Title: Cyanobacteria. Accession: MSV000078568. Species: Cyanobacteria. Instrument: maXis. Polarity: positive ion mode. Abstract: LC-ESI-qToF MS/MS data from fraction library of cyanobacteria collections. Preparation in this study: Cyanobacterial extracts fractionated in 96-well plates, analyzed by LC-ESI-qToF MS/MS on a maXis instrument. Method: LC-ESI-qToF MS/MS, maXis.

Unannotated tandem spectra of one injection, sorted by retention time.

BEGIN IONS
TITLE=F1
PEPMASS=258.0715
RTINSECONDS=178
104.040 55
115.064 59
118.024 198
119.029 63
159.120 56
169.089 58
171.122 67
173.127 70
179.106 63
179.966 58
183.131 96
199.078 75
214.106 64
226.046 999
227.051 239
256.098 58
256.172 56
258.073 573
END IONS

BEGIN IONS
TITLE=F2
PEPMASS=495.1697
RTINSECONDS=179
163.033 68
215.076 198
225.218 54
226.046 293
227.049 103
228.062 58
244.057 61
258.072 830
259.075 138
260.090 67
323.097 68
324.108 71
355.125 153
395.115 55
463.150 211
464.143 59
493.264 115
495.174 999
END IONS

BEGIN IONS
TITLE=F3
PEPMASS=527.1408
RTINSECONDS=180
140.144 107
141.055 118
147.084 118
155.027 114
194.060 114
214.989 112
228.060 120
258.070 145
265.048 107
290.156 116
355.066 199
388.100 129
433.220 116
488.323 188
495.111 153
496.119 166
497.142 230
527.144 999
END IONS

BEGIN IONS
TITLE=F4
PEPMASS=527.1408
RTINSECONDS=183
103.074 51
244.053 54
247.052 118
260.032 100
267.146 57
292.058 64
307.203 66
336.121 56
355.068 81
387.082 69
388.108 77
406.197 62
465.102 77
495.121 91
497.129 102
525.270 57
525.304 59
527.144 999
END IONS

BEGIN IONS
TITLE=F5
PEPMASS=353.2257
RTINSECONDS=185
97.064 64
105.070 60
123.081 50
151.072 53
182.060 59
185.132 49
216.891 50
231.125 54
241.157 50
251.096 56
292.096 55
294.164 95
295.114 50
318.105 52
333.176 49
335.215 61
351.212 385
353.229 999
END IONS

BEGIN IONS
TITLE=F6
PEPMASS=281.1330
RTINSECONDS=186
91.061 53
174.139 61
179.094 56
183.116 51
199.159 50
214.042 65
219.165 49
222.000 51
223.089 82
226.007 55
234.064 48
239.002 48
245.158 68
263.120 68
264.200 54
266.201 93
279.195 105
281.135 999
END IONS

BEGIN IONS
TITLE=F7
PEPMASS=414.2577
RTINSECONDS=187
105.071 57
145.102 47
157.078 53
255.172 50
263.134 54
315.163 50
347.014 67
351.160 55
369.192 86
386.106 50
393.186 50
395.272 53
397.096 91
411.237 67
412.135 59
412.234 69
412.274 84
414.259 999
END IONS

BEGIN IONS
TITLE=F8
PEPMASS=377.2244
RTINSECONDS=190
107.963 81
109.101 106
130.020 78
135.087 88
177.091 94
193.069 78
207.134 80
256.860 83
257.965 99
264.013 106
264.127 80
275.134 88
301.180 81
326.141 83
331.156 81
361.190 117
375.216 527
377.230 999
END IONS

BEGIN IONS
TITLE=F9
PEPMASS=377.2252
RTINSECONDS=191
105.070 81
109.032 81
135.119 78
144.111 77
155.085 81
157.104 84
213.033 90
221.153 95
232.119 80
237.113 93
251.096 80
271.068 77
301.177 84
313.050 85
338.088 80
342.288 77
375.214 381
377.230 999
END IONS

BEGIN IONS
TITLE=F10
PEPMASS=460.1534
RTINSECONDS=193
105.070 30
149.092 25
180.062 25
181.044 37
219.015 25
267.104 29
270.927 27
302.086 25
324.148 25
371.166 27
395.260 33
410.303 27
428.195 29
441.826 27
445.192 28
458.319 26
458.326 28
460.158 999
END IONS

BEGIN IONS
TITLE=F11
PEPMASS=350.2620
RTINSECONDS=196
129.080 76
181.014 58
182.055 55
187.049 51
187.112 53
231.980 67
250.142 55
262.163 69
271.911 59
275.077 55
299.776 58
307.263 54
311.186 55
327.742 59
327.980 59
329.221 59
348.289 94
350.266 999
END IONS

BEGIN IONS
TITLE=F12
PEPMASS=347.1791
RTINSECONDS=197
91.057 189
121.100 147
163.027 136
191.138 139
207.093 172
231.132 164
270.164 142
273.150 155
276.098 158
286.157 144
301.141 339
305.723 142
319.144 161
330.164 144
342.851 139
345.136 164
345.171 286
347.183 999
END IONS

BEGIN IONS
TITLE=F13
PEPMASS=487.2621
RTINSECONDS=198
105.050 104
158.955 79
159.078 79
169.095 81
176.118 99
181.116 84
187.057 112
195.104 81
241.219 79
255.042 92
270.161 82
304.895 79
343.168 82
346.254 94
418.879 82
454.212 115
485.254 165
487.267 999
END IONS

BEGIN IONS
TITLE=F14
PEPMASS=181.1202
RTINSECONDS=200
91.055 74
95.052 63
97.967 70
99.958 66
101.001 325
128.933 63
134.944 96
135.117 130
138.139 72
141.958 71
145.100 113
157.014 66
160.091 65
162.970 66
163.110 248
164.111 86
174.981 71
181.121 999
END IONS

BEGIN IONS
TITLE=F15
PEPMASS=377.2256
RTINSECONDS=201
105.068 49
141.057 54
147.060 54
201.167 45
233.127 50
282.160 43
291.103 44
294.137 50
297.157 48
301.062 50
307.088 43
313.208 51
318.173 52
337.169 46
352.216 50
375.161 55
375.215 282
377.228 999
END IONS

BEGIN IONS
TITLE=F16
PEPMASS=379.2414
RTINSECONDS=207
149.053 22
158.962 23
161.091 20
179.949 22
197.978 21
238.109 24
288.031 19
293.890 21
300.872 23
307.118 28
313.172 21
316.262 23
334.204 20
344.270 26
361.105 21
377.163 20
377.230 177
379.245 999
END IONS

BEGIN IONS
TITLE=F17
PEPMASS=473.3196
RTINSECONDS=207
95.051 111
119.082 81
127.113 123
198.126 77
200.986 81
202.062 79
205.986 86
233.105 96
237.128 79
245.189 85
252.084 81
347.135 77
355.938 79
395.101 79
452.168 83
453.269 88
454.223 86
473.317 999
END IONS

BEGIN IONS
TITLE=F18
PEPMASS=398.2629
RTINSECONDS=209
126.857 54
191.113 59
194.127 53
199.153 52
303.142 49
319.132 49
321.164 50
324.022 49
329.260 46
338.095 50
347.121 60
350.209 57
353.113 52
380.309 53
385.659 50
386.716 58
396.194 45
398.265 999
END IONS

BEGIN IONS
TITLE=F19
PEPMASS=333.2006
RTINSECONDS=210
133.100 25
169.931 30
171.093 24
180.977 23
197.091 26
202.111 29
249.196 24
271.074 28
275.198 25
285.043 32
293.093 27
295.090 25
295.266 26
303.210 27
315.197 25
331.092 23
331.188 519
333.204 999
END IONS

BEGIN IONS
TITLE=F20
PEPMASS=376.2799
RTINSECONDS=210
105.069 367
122.096 130
147.123 171
188.104 141
191.058 124
195.135 127
204.136 185
247.135 141
275.198 130
311.347 135
326.179 141
326.247 712
327.249 160
334.281 132
344.256 999
345.261 276
358.270 287
359.187 127
END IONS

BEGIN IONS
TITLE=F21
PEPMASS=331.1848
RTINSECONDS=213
109.059 24
145.009 24
163.011 23
195.135 26
205.127 25
234.134 24
249.196 94
273.930 29
275.200 32
276.217 35
276.999 29
293.148 27
294.284 27
311.190 25
313.177 29
329.173 163
329.217 48
331.187 999
END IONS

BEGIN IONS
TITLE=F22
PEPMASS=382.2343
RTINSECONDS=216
99.047 127
148.073 72
171.038 95
186.032 76
197.016 79
247.044 93
282.114 76
285.130 88
302.134 79
316.656 90
318.238 295
319.231 90
323.224 71
345.201 155
363.249 77
366.120 71
379.249 191
382.237 999
END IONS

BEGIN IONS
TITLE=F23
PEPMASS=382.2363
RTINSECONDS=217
95.047 57
142.054 57
143.048 70
160.114 74
176.099 58
248.153 66
269.112 56
289.229 80
303.111 62
307.744 75
309.086 70
318.238 111
341.191 61
342.155 75
353.185 67
379.240 291
380.252 202
382.236 999
END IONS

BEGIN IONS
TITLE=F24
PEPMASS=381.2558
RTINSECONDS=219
121.100 67
122.097 55
129.067 65
135.080 62
142.962 61
169.102 55
239.094 60
249.921 57
263.199 59
315.173 66
318.241 135
347.162 59
347.221 60
351.828 57
363.255 81
379.171 64
379.243 650
381.259 999
END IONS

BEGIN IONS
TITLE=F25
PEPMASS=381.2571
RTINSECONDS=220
128.947 73
163.072 73
171.075 73
188.145 77
190.086 79
195.068 83
229.193 73
230.099 71
247.096 89
249.063 74
284.060 70
294.766 85
305.145 80
306.032 73
316.199 79
353.192 117
379.245 579
381.259 999
END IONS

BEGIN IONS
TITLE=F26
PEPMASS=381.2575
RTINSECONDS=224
119.076 57
137.069 62
147.121 61
173.130 61
203.137 64
215.203 62
230.990 64
258.118 65
305.225 57
314.111 75
318.237 109
335.172 61
338.143 70
339.187 57
363.189 64
379.245 126
379.327 89
381.260 999
END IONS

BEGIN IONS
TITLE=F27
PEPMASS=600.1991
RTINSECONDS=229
140.068 82
147.082 45
229.121 52
293.210 54
303.080 47
317.081 50
320.115 71
321.094 73
333.202 79
359.157 50
368.198 46
430.123 45
461.141 75
492.901 53
511.279 50
576.310 49
598.330 85
600.204 999
END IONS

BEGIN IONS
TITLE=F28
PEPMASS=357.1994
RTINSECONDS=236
115.058 64
140.142 69
197.058 58
219.024 58
255.099 63
259.133 57
280.912 61
295.101 53
299.177 53
303.083 56
309.262 52
314.171 52
333.242 63
338.194 53
355.146 53
355.186 166
355.292 87
357.202 999
END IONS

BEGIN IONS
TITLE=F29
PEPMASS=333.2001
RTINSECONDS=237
101.005 17
108.056 19
179.147 20
225.083 23
230.031 18
245.806 18
257.111 17
266.109 18
272.889 17
281.180 18
305.207 20
314.195 20
315.199 19
317.378 21
318.120 18
331.185 73
331.224 23
333.202 999
END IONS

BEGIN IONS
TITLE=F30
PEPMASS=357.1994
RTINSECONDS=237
116.931 74
155.079 74
177.125 71
179.085 76
187.087 91
233.115 105
237.030 87
239.007 71
250.188 82
265.058 92
280.214 98
308.876 69
328.188 85
328.264 71
333.165 82
337.176 114
355.302 78
357.203 999
END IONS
